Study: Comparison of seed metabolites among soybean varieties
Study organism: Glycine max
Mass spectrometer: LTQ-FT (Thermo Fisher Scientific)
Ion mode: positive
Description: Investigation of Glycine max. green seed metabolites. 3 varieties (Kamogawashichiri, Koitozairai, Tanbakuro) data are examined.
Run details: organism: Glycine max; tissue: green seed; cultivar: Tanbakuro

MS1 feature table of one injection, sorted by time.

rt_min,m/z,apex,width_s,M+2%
0.30,235.180,1.1e4,59,-
0.58,235.182,9.4e3,12,-
1.23,235.180,8.0e3,32,-
2.54,235.180,6.3e3,46,-
3.04,235.180,6.3e3,33,-
3.34,235.180,6.0e3,36,-
3.75,235.180,6.2e3,42,-
4.50,235.180,6.2e3,44,-
4.84,562.337,9.1e3,32,-
4.95,265.014,1.2e4,6,-
4.95,192.062,8.3e3,19,-
4.98,265.016,1.7e4,19,19
4.98,266.016,7.0e3,21,-
5.01,197.041,1.3e4,16,-
5.04,192.061,9.1e3,8,-
5.04,242.000,5.1e3,16,-
5.07,192.063,7.5e3,10,-
5.28,1101.699,1.0e4,17,28
5.47,1139.654,3.7e4,21,27
5.47,1139.616,6.2e3,19,-
5.50,420.910,6.5e3,7,-
5.55,710.751,5.1e3,9,-
5.66,458.770,1.7e4,13,-
5.66,290.847,1.4e4,13,-
5.66,206.886,5.8e3,16,-
5.66,376.806,5.5e3,9,-
5.76,175.119,2.2e4,6,-
5.76,1494.602,6.2e3,17,-
5.91,1190.754,6.1e3,9,-
5.91,810.416,5.4e3,35,-
6.02,148.061,1.2e4,11,-
6.06,148.060,8.1e3,15,-
6.13,564.215,9.1e4,11,-
6.13,564.227,1.8e4,8,-
6.13,564.237,1.2e4,8,-
6.13,564.192,1.2e4,11,-
6.13,455.116,5.1e3,11,-
6.16,148.061,5.7e3,18,-
6.20,652.232,8.6e3,9,-
6.24,324.115,1.5e4,11,-
6.28,609.282,1.3e4,22,-
6.31,490.177,4.4e4,13,-
6.31,519.179,2.3e4,11,-
6.31,832.294,1.8e4,9,-
6.31,490.160,8.5e3,13,-
6.31,1139.654,5.5e3,13,-
6.35,723.196,1.0e4,11,-
6.39,446.187,5.3e4,10,-
6.39,432.171,3.9e4,19,-
6.39,774.288,1.5e4,15,-
6.39,1116.406,1.3e4,17,15
6.39,788.304,1.2e4,8,-
6.39,446.195,1.0e4,13,-
6.39,446.201,7.8e3,10,-
6.39,446.173,7.6e3,10,-
6.39,432.158,6.9e3,17,-
6.39,608.240,5.9e3,8,-
6.42,594.224,9.0e3,15,-
6.46,381.079,3.7e4,17,5
6.46,325.113,1.7e4,13,-
6.46,360.150,1.5e4,33,-
6.46,432.179,6.6e3,19,-
6.46,414.161,5.7e3,10,-
6.46,381.085,5.4e3,17,-
6.49,264.071,9.3e3,15,-
6.49,649.219,7.4e3,10,-
6.49,685.240,6.7e3,15,-
6.52,1027.359,5.1e3,15,-
6.56,458.187,1.4e4,9,-
6.60,504.192,9.6e4,9,5
6.60,846.309,2.3e4,11,-
6.60,1188.429,1.7e4,9,-
6.60,504.175,1.6e4,9,-
6.60,666.246,1.4e4,13,-
6.60,504.202,1.2e4,11,41
6.60,252.092,5.1e3,9,-
6.71,702.267,1.9e4,16,-
6.75,723.196,7.9e3,18,-
6.75,490.177,6.3e3,18,-
6.79,1139.654,7.4e3,27,-
6.90,290.135,7.6e4,5,-
6.90,290.138,2.5e4,5,-
6.90,290.141,1.7e4,5,-
6.90,290.124,1.6e4,5,-
6.90,664.117,1.4e4,7,-
6.90,290.128,1.3e4,7,-
6.93,641.192,1.7e5,7,5
6.93,492.157,1.0e4,9,-
6.93,290.123,8.3e3,7,-
6.93,321.601,6.3e3,5,-
6.93,1494.627,5.6e3,11,-
6.95,460.203,1.4e4,11,-
6.98,322.107,8.1e4,10,5
6.98,643.207,2.1e4,8,-
6.98,322.100,1.7e4,10,-
6.98,322.111,1.6e4,10,-
6.98,322.093,1.1e4,8,-
6.98,322.102,1.0e4,10,-
6.98,1140.658,5.2e3,29,-
7.02,664.224,1.5e4,10,-
7.12,304.151,1.6e4,17,-
7.16,360.150,9.0e3,59,-
7.16,230.990,5.7e3,15,-
7.31,342.086,6.2e3,14,-
7.35,492.175,3.1e4,16,-
7.35,492.158,5.9e3,14,-
7.39,235.181,5.3e3,62,-
7.73,1118.726,7.7e3,151,-
9.22,1139.655,7.0e3,144,-
9.82,492.175,7.6e3,7,-
9.86,290.135,1.3e4,10,-
10.48,1139.655,5.1e3,123,-
10.78,1118.726,7.3e3,131,-
11.19,322.099,1.7e4,11,26
11.19,322.093,1.0e4,12,11
11.23,322.106,8.6e4,14,5
11.23,643.207,1.9e4,11,-
11.26,322.101,1.4e4,11,32
11.61,304.151,4.1e4,12,-
11.61,304.154,9.0e3,12,-
11.61,304.144,6.8e3,7,-
11.61,304.157,5.6e3,10,-
11.69,474.219,7.6e3,15,-
12.04,641.180,1.7e4,11,-
12.08,641.191,2.7e5,8,4
12.08,321.099,8.3e4,8,-
12.08,641.206,4.2e4,8,-
12.08,321.092,1.7e4,11,-
12.08,321.103,1.1e4,11,-
12.08,320.592,1.1e4,6,-
12.08,320.588,1.0e4,8,-
12.08,173.129,6.9e3,16,-
12.11,173.128,6.8e3,11,-
13.22,485.140,3.5e4,11,-
13.22,485.124,7.1e3,11,-
13.22,235.180,5.5e3,106,-
13.22,485.150,5.4e3,14,-
13.35,552.143,1.2e4,11,-
14.11,207.113,1.2e4,10,-
14.11,166.086,8.7e3,10,-
14.11,166.086,8.2e3,10,-
14.11,556.167,5.1e3,10,-
14.15,166.087,5.4e3,10,-
14.15,311.124,5.2e3,21,-
14.47,235.181,6.5e3,44,-
14.47,566.209,6.2e3,17,-
14.56,380.032,5.4e3,90,-
15.03,702.331,2.4e4,14,-
15.08,773.368,2.6e4,14,8
15.08,613.177,5.8e3,11,-
15.26,235.180,6.9e3,62,-
15.31,434.166,5.5e3,14,-
15.49,235.181,6.5e3,11,-
15.73,397.170,6.9e3,11,-
15.73,414.198,5.6e3,11,-
15.87,739.187,2.2e4,14,10
15.87,756.214,1.2e4,11,-
15.87,235.181,8.0e3,48,-
15.87,380.032,5.8e3,73,-
16.01,445.229,2.3e4,13,-
16.01,445.233,1.1e4,13,-
16.05,1118.725,9.2e3,250,-
16.05,445.216,5.4e3,10,-
16.05,811.419,5.1e3,384,-
16.13,397.170,7.1e3,11,-
16.13,414.198,6.6e3,11,-
16.18,235.181,6.9e3,10,-
16.23,462.234,1.3e4,11,-
16.23,445.207,8.0e3,11,-
16.23,427.196,6.7e3,11,-
16.26,649.297,1.2e5,10,6
16.26,649.268,1.8e4,10,-
16.26,649.314,1.5e4,12,-
16.31,205.097,8.8e4,13,-
16.31,205.100,1.3e4,13,-
16.31,757.268,9.7e3,7,-
16.31,246.124,8.8e3,9,-
16.31,206.100,8.6e3,7,-
16.31,1305.791,6.9e3,13,37
16.35,205.097,9.4e4,11,-
16.35,205.099,2.2e4,13,-
16.35,409.189,1.9e4,9,-
16.35,205.094,1.5e4,9,-
16.35,205.094,1.5e4,13,-
16.35,246.124,9.6e3,11,-
16.35,409.194,5.6e3,9,-
16.38,206.101,1.0e4,8,-
16.52,449.107,2.8e4,14,-
16.52,449.112,8.1e3,14,-
16.52,449.094,7.1e3,14,-
16.56,467.119,1.5e4,12,-
16.60,565.177,3.9e4,9,-
16.60,568.261,5.5e3,12,-
16.60,565.155,5.4e3,9,-
16.68,235.180,7.5e3,23,-
16.95,810.917,1.2e4,493,-
16.95,235.180,8.7e3,39,-
17.27,235.181,9.2e3,11,-
17.46,810.416,1.3e4,637,-
17.46,1118.724,1.1e4,78,-
